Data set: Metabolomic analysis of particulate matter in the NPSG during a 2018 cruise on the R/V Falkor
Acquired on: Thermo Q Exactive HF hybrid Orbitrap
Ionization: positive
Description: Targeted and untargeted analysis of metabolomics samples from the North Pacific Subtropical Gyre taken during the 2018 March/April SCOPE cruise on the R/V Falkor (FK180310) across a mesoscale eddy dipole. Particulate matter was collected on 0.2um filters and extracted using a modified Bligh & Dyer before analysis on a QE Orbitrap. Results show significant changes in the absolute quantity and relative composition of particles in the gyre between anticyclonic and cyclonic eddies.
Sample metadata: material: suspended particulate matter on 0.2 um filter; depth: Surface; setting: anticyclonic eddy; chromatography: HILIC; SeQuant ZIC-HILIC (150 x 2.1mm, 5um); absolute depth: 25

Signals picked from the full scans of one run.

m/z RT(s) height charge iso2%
98.060 527 5.2e4 - -
165.058 527 4.2e4 - -
576.032 528 7.5e4 - -
874.570 528 5.0e4 - -
159.076 529 9.9e4 - -
266.160 529 5.2e4 - -
135.080 529 5.1e4 - -
720.019 530 9.4e4 - -
185.034 530 6.0e4 - -
129.139 530 5.8e4 - -
134.081 531 1.4e5 - -
149.063 531 1.3e5 - -
716.025 531 1.0e5 - -
97.040 531 5.1e4 - -
87.045 531 4.0e4 - -
147.100 532 2.0e5 - -
213.099 532 1.6e5 - -
181.086 533 6.5e4 - -
144.113 533 4.8e4 - -
141.067 533 4.4e4 - -
718.021 535 1.3e5 - -
289.139 535 8.6e4 - -
556.553 535 4.5e4 - -
217.107 537 3.9e4 - -
125.082 538 1.2e5 - -
189.076 538 4.3e4 - -
90.055 539 7.6e4 - -
872.574 539 7.3e4 - -
160.018 539 3.9e4 - -
160.108 541 6.4e4 - -
216.015 541 4.0e4 - -
75.094 542 8.9e4 - -
189.123 542 5.8e4 - -
182.067 542 3.8e4 - -
440.012 543 5.2e4 - -
227.297 543 4.5e4 - -
88.064 544 1.5e5 - -
156.102 544 4.9e4 - -
603.016 545 4.8e4 - -
115.123 546 2.1e5 - -
